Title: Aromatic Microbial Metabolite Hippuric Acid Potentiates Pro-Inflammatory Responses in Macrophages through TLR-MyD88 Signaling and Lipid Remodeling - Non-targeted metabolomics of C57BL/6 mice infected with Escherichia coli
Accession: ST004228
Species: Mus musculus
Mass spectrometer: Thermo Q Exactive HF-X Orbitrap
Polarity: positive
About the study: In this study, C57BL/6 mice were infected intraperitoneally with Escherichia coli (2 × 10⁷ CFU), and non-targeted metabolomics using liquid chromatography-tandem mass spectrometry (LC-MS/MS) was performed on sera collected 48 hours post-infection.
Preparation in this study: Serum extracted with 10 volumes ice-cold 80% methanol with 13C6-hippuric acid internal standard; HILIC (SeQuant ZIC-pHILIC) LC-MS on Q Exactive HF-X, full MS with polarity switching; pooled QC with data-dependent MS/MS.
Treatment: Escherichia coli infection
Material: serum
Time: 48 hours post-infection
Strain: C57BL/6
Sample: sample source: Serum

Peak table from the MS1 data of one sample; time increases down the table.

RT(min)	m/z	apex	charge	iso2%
7.27	230.114	9.9e5	-	-
7.27	118.091	7.5e5	-	-
7.27	196.064	6.8e5	-	-
7.27	118.080	5.0e5	-	-
7.27	87.056	4.4e5	-	-
7.27	118.461	3.4e5	-	-
7.27	117.714	3.4e5	-	-
7.27	156.077	2.9e5	-	-
7.29	118.089	3.0e6	-	-
7.29	118.085	2.4e6	-	-
7.29	118.084	1.8e6	-	-
7.29	70.065	9.2e5	-	-
7.29	96.081	4.5e5	-	-
7.29	278.142	2.8e5	-	-
7.31	224.059	5.6e5	-	-
7.31	216.124	2.9e5	-	-
7.33	199.097	7.4e5	-	-
7.33	292.085	5.7e5	-	-
7.34	75.076	2.3e6	-	-
7.34	302.160	1.4e6	1	-
7.34	274.093	8.7e5	-	-
7.34	163.076	5.7e5	-	-
7.34	174.113	3.3e5	-	-
7.34	203.103	2.7e5	-	-
7.36	418.157	3.0e6	1	-
7.36	262.129	1.4e6	-	-
7.36	202.083	1.3e6	-	-
7.36	189.087	8.1e5	-	-
7.36	252.091	6.5e5	-	-
7.36	276.145	5.6e5	-	-
7.36	254.138	4.6e5	-	-
7.36	135.081	3.9e5	-	-
7.36	129.066	3.1e5	-	-
7.38	327.159	4.1e6	-	-
7.38	203.140	3.1e6	1	-
7.38	240.110	2.8e6	1	-
7.38	248.125	1.2e6	-	-
7.38	122.079	3.5e5	-	-
7.38	85.132	3.5e5	-	-
7.40	121.088	1.4e6	-	-
7.40	124.089	8.2e5	-	-
7.40	219.134	4.1e5	-	-
7.40	309.148	4.1e5	-	-
7.40	115.708	3.7e5	-	-
7.42	116.061	2.0e6	-	-
7.42	288.145	1.3e6	-	-
7.42	616.178	1.2e6	-	-
7.42	122.089	5.9e5	-	-
7.42	116.084	3.4e5	-	-
7.44	117.068	2.3e6	1	-
7.44	231.134	1.6e6	-	-
7.44	204.123	1.6e6	-	-
7.44	122.087	1.4e6	-	-
7.44	333.173	1.3e6	-	-
7.44	237.148	1.2e6	-	-
7.44	153.066	7.5e5	-	-
7.44	120.081	5.3e5	-	-
7.44	235.137	3.1e5	-	-
7.44	127.112	3.1e5	-	-
7.44	330.170	3.0e5	-	-
7.46	75.076	4.4e6	-	-
7.46	122.096	5.4e5	-	-
7.46	328.162	5.1e5	-	-
7.46	122.090	4.4e5	-	-
7.46	122.077	4.3e5	-	-
7.46	132.066	3.7e5	-	-
7.46	122.092	3.4e5	-	-
7.46	267.138	3.3e5	-	-
7.46	98.060	3.0e5	-	-
7.48	157.098	6.6e5	-	-
7.48	354.203	5.1e5	-	-
7.48	72.539	5.0e5	-	-
7.48	72.539	3.5e5	-	-
7.50	190.144	1.8e6	-	-
7.50	214.108	5.5e5	-	-
7.50	617.181	4.9e5	-	-
7.50	116.435	4.4e5	-	-
7.51	250.051	5.1e5	-	-
7.51	231.171	3.4e5	-	-
7.53	83.061	1.2e6	-	-
7.53	271.166	4.4e5	-	-
7.53	137.046	4.0e5	-	-
7.55	142.000	8.0e5	-	-
7.55	304.139	4.2e5	-	-
7.55	155.071	3.2e5	-	-
7.57	497.198	4.6e5	-	-
7.57	213.016	4.4e5	-	-
7.59	229.155	6.6e6	1	-
7.59	88.076	4.4e6	-	-
7.59	195.123	3.2e6	-	-
7.59	232.118	9.5e5	-	-
7.59	202.072	8.7e5	-	-
7.59	246.109	7.3e5	-	-
7.59	222.113	5.9e5	-	-
7.59	109.076	4.4e5	-	-
7.59	111.044	3.5e5	-	-
7.59	212.122	3.3e5	-	-
7.59	167.107	3.1e5	-	-
7.59	118.089	2.9e5	-	-
7.59	100.040	2.8e5	-	-
7.61	114.092	6.3e6	-	-
7.61	192.066	2.4e6	1	-
7.61	100.076	2.0e6	-	-
7.61	182.093	1.9e6	1	-
7.61	212.091	1.5e6	-	-
7.61	104.072	1.1e6	-	-
7.61	126.103	7.9e5	-	-
7.61	128.071	5.1e5	-	-
7.61	212.071	5.0e5	-	-
7.61	248.113	4.3e5	-	-
7.61	134.081	3.2e5	-	-
7.61	232.130	2.8e5	-	-
7.63	217.108	3.3e6	-	-
7.63	143.082	1.1e6	-	-
7.63	124.097	9.7e5	-	-
7.63	96.068	4.7e5	-	-
7.63	345.094	4.0e5	-	-
7.63	304.602	3.4e5	-	-
7.63	127.075	2.8e5	-	-
7.65	130.159	4.5e6	1	-
7.65	204.124	1.9e6	-	-
7.65	332.171	1.4e6	-	-
7.65	166.087	1.3e6	-	-
7.65	213.095	1.3e6	-	-
7.65	191.058	1.3e6	-	-
7.65	240.143	9.1e5	-	-
7.65	213.093	6.9e5	-	-
7.65	256.166	5.3e5	-	-
7.65	220.119	4.7e5	-	-
7.65	342.203	3.8e5	-	-
7.65	253.082	3.5e5	-	-
7.65	104.069	3.4e5	-	-
7.65	210.080	3.3e5	-	-
7.65	123.117	2.7e5	-	-
7.66	337.064	1.6e6	-	-
7.66	212.090	1.5e6	-	-
7.66	230.103	1.2e6	-	-
7.66	163.110	1.2e6	-	-
7.66	245.107	8.5e5	-	-
7.66	304.249	6.5e5	-	-
7.66	338.342	5.8e5	-	-
7.66	210.063	4.6e5	-	-
7.66	133.086	3.2e5	-	-
7.66	158.118	3.0e5	-	-
7.68	59.061	2.8e6	-	-
7.68	329.006	4.6e5	-	-
7.68	167.071	4.1e5	-	-
7.70	239.140	6.6e6	-	-
7.70	205.119	5.3e6	-	-
7.70	224.129	5.0e6	-	-
7.70	162.116	3.9e6	-	-
7.70	84.081	2.0e6	-	-
7.70	158.154	1.1e6	-	-
7.70	378.140	8.3e5	-	-
7.70	171.157	8.2e5	-	-
7.70	126.092	6.8e5	-	-
7.70	242.066	3.5e5	-	-
7.70	230.114	3.2e5	-	-
7.70	445.121	2.9e5	-	-
7.70	365.208	2.8e5	-	-
7.72	161.137	6.5e6	-	-
7.72	162.109	5.0e6	-	-
7.72	162.096	2.0e6	-	-
7.72	162.119	1.8e6	-	-
7.72	162.105	1.1e6	-	-
7.72	162.127	1.1e6	-	-
7.72	171.161	1.0e6	-	-
7.72	276.196	9.9e5	-	-
7.72	250.075	8.5e5	-	-
7.72	193.134	7.2e5	-	-
7.72	162.715	6.9e5	-	-
7.72	191.018	6.8e5	-	-
7.72	161.514	5.4e5	-	-
7.72	423.184	4.9e5	-	-
7.72	170.520	4.9e5	-	-
7.72	107.071	3.7e5	-	-
7.72	176.129	2.8e5	-	-
7.74	247.129	5.4e6	1	-
7.74	171.822	6.3e5	-	-
7.74	64.103	6.2e5	-	-
7.74	327.009	6.2e5	-	-
7.74	122.060	3.4e5	-	-
7.74	400.245	3.0e5	-	-
7.74	64.102	2.7e5	-	-
7.76	334.187	3.2e6	1	-
7.76	102.092	2.1e6	-	-
7.76	111.148	1.6e6	-	-
7.76	111.056	5.8e5	-	-
7.76	64.103	5.1e5	-	-
7.76	206.122	4.0e5	-	-
7.78	170.163	5.0e6	-	-
7.78	103.039	2.7e6	-	-
7.78	58.065	8.0e5	-	-
7.78	225.132	6.9e5	-	-
7.78	85.029	6.0e5	-	-
7.78	60.081	5.4e5	-	-
7.78	280.264	2.8e5	-	-
7.79	183.085	5.9e6	-	-
7.79	162.110	5.6e6	-	-
7.79	162.102	1.4e6	-	-
